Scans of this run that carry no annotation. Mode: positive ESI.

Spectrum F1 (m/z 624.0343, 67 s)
(622.0290,1.000) (540.0023,0.125) (475.9917,0.077) (455.9853,0.060) (558.0157,0.059)
(477.9910,0.058) (125.9903,0.036) (393.9692,0.036) (333.9489,0.034) (311.9478,0.030)
(331.9554,0.029) (351.9550,0.028) (457.9733,0.028) (413.9758,0.027) (168.0047,0.027)
(289.9420,0.026) (267.9443,0.024) (287.9541,0.022) (624.0331,0.021) (274.9337,0.021)
(269.9333,0.020)

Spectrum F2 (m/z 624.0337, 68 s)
(622.0283,1.000) (540.0066,0.121) (331.9531,0.070) (415.9710,0.065) (477.9909,0.059)
(558.0135,0.057) (287.9447,0.052) (455.9918,0.051) (413.9758,0.049) (351.9647,0.049)
(393.9729,0.048) (267.9426,0.037) (247.9288,0.034) (186.9654,0.034) (332.9443,0.032)
(624.0292,0.030) (475.9901,0.030) (395.9696,0.029) (395.0065,0.026) (309.9473,0.026)
(350.9498,0.024) (204.9786,0.024) (290.9299,0.023) (394.9505,0.023) (541.0087,0.022)
(334.9376,0.021) (433.9903,0.021) (373.9601,0.020)

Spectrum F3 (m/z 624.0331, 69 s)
(622.0295,1.000) (540.0059,0.117) (477.9881,0.066) (455.9884,0.062) (393.9692,0.052)
(558.0123,0.051) (413.9719,0.046) (351.9569,0.042) (476.0002,0.039) (624.0359,0.036)
(204.9731,0.035) (290.9295,0.031) (287.9472,0.027) (289.9441,0.027) (331.9533,0.026)
(457.9856,0.026) (206.9679,0.024) (289.9985,0.023) (274.9379,0.022) (541.0108,0.021)
(291.9352,0.021)

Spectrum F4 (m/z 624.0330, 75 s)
(622.0297,1.000) (540.0047,0.101) (475.9986,0.070) (477.9891,0.065) (415.9745,0.053)
(393.9706,0.046) (455.9885,0.046) (558.0098,0.040) (289.9374,0.038) (329.9579,0.036)
(331.9539,0.035) (125.9921,0.024) (351.9595,0.024) (413.9748,0.023) (624.0306,0.022)
(373.9592,0.022) (309.9528,0.021)

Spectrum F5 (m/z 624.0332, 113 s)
(622.0283,1.000) (540.0036,0.124) (558.0162,0.078) (477.9853,0.069) (393.9702,0.057)
(475.9931,0.057) (455.9874,0.039) (541.0163,0.037) (413.9738,0.036) (331.9524,0.035)
(457.9834,0.035) (624.0357,0.032) (204.9749,0.030) (274.9318,0.030) (415.9789,0.030)
(353.9562,0.027) (519.9877,0.024) (290.9244,0.024) (391.9850,0.023) (456.9791,0.022)
(351.9628,0.022) (394.9807,0.021) (287.9420,0.020) (288.9328,0.020)

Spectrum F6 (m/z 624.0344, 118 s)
(622.0284,1.000) (540.0059,0.111) (475.9932,0.072) (477.9874,0.067) (413.9800,0.063)
(558.0172,0.062) (393.9689,0.055) (455.9841,0.051) (622.1147,0.036) (415.9745,0.034)
(373.9626,0.031) (331.9510,0.030) (351.9595,0.030) (291.9360,0.029) (289.9415,0.028)
(391.9676,0.024) (329.9589,0.023) (287.9467,0.023) (353.9506,0.023) (622.1758,0.022)
(269.9339,0.022) (125.9926,0.020)

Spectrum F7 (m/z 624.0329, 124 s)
(622.0299,1.000) (540.0056,0.169) (477.9883,0.097) (455.9852,0.056) (475.9948,0.051)
(558.0137,0.050) (331.9558,0.050) (393.9706,0.043) (413.9747,0.041) (291.9392,0.030)
(624.0363,0.030) (254.9223,0.030) (457.9710,0.029) (395.9681,0.029) (349.9609,0.029)
(269.9399,0.026) (352.9416,0.026) (289.9431,0.025) (494.0014,0.025) (414.9826,0.024)
(329.9575,0.023) (311.9443,0.022) (168.0037,0.022) (248.9771,0.022) (458.9817,0.021)

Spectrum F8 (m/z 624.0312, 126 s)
(622.0292,1.000) (540.0032,0.140) (477.9929,0.087) (393.9687,0.072) (351.9608,0.054)
(413.9786,0.044) (455.9876,0.043) (624.0344,0.042) (475.9911,0.040) (558.0178,0.036)
(125.9925,0.033) (311.9482,0.030) (350.9516,0.030) (457.9738,0.028) (622.0983,0.026)
(333.9510,0.024) (349.9701,0.023) (292.9204,0.022) (372.9600,0.021) (247.9345,0.021)

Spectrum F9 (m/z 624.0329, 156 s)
(622.0286,1.000) (540.0043,0.160) (393.9675,0.092) (477.9910,0.077) (455.9892,0.055)
(558.0127,0.053) (475.9924,0.053) (331.9521,0.050) (413.9774,0.042) (373.9636,0.036)
(415.9721,0.033) (186.9711,0.031) (333.9496,0.030) (309.9529,0.030) (289.9415,0.029)
(395.9605,0.026) (559.0112,0.024) (310.9398,0.023) (353.9545,0.022) (245.9322,0.021)
(457.9825,0.020)

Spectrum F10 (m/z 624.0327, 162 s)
(622.0285,1.000) (540.0055,0.147) (558.0168,0.086) (475.9932,0.073) (393.9710,0.065)
(455.9865,0.060) (477.9883,0.060) (351.9578,0.057) (289.9400,0.045) (413.9773,0.045)
(331.9536,0.041) (291.9406,0.035) (541.0029,0.034) (332.9387,0.032) (125.9924,0.030)
(415.9737,0.029) (414.9768,0.027) (394.9684,0.026) (416.9575,0.025) (269.9329,0.023)
(624.0334,0.022) (622.2634,0.022) (290.9240,0.021)

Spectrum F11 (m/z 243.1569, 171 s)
(243.1568,1.000) (241.1414,0.117) (164.1065,0.086) (105.0709,0.057) (180.9829,0.056)
(162.9757,0.050)

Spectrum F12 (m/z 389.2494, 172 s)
(389.2498,1.000) (149.0225,0.170) (387.1788,0.096) (137.0567,0.046) (167.0979,0.042)

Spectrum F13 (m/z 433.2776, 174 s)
(433.2768,1.000) (163.1124,0.095) (132.0861,0.077) (415.2224,0.069) (164.1066,0.050)

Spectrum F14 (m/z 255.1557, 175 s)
(255.1565,1.000) (142.1596,0.135) (149.0609,0.088) (100.1110,0.062) (183.0802,0.056)

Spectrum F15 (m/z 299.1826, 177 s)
(299.1817,1.000) (149.0604,0.171) (105.0330,0.114) (162.9724,0.093) (258.2458,0.052)

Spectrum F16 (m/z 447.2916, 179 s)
(447.2934,1.000) (164.1078,0.305) (320.1464,0.198) (433.2316,0.054) (121.0641,0.052)
(255.1530,0.049)

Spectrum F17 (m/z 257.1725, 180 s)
(257.1727,1.000) (255.1569,0.281) (135.1190,0.042) (238.0902,0.036) (196.9581,0.026)
(239.0940,0.022) (155.0849,0.021)

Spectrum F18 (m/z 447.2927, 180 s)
(447.2912,1.000) (164.1071,0.195) (320.1485,0.162) (412.2812,0.097) (430.2934,0.080)
(137.0656,0.042) (198.1145,0.042)

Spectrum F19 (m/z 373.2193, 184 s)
(373.2186,1.000) (371.1819,0.083) (313.2021,0.076)

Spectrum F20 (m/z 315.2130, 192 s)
(315.2134,1.000) (313.1976,0.292) (237.1075,0.108) (157.0986,0.055) (120.0896,0.053)
(149.0578,0.052)

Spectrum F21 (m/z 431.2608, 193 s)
(431.2606,1.000) (313.2026,0.083) (109.1018,0.079) (145.0713,0.053) (361.1730,0.053)

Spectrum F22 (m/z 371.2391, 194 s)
(371.2396,1.000) (329.1943,0.095) (239.1107,0.042) (178.0675,0.039) (253.1025,0.038)

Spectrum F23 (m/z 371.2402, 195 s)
(371.2405,1.000) (329.1953,0.088) (183.1201,0.047) (241.1210,0.044)

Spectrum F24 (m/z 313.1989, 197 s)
(158.1539,1.000) (313.1984,0.344) (159.1574,0.080) (107.0488,0.041) (149.0607,0.037)
(197.1233,0.030) (271.1562,0.028) (190.9626,0.027)

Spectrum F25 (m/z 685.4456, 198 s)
(354.2749,1.000) (467.3583,0.443) (100.1120,0.344) (355.2774,0.300) (227.1747,0.153)
(468.3609,0.110) (210.1480,0.090) (199.1811,0.060) (469.3589,0.055) (101.1149,0.045)
(356.2767,0.028) (685.4509,0.022) (211.1542,0.022) (156.0993,0.021)

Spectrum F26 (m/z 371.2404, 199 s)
(371.2415,1.000) (329.1895,0.038) (352.2779,0.029) (330.1948,0.022) (261.1538,0.021)
(154.9399,0.017) (227.1500,0.017) (331.2125,0.017)

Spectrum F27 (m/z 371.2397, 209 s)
(371.2382,1.000) (212.2018,0.092) (293.1791,0.051)

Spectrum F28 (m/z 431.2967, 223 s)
(431.2955,1.000) (209.1164,0.739) (135.0809,0.641) (265.1790,0.264) (136.0842,0.173)
(429.2836,0.164) (107.0489,0.113) (387.2365,0.063) (427.1555,0.053) (389.2386,0.053)

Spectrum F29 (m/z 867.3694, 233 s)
(453.1673,1.000) (454.1711,0.432) (455.1658,0.202) (437.1959,0.121) (456.1793,0.052)
(438.1895,0.042) (455.2449,0.037) (386.1394,0.031)

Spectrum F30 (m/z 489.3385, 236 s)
(489.3378,1.000) (487.3254,0.130)

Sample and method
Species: Cyanobacteria
Acquired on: maXis
Study: Cyanobacteria Plate 32 33 34
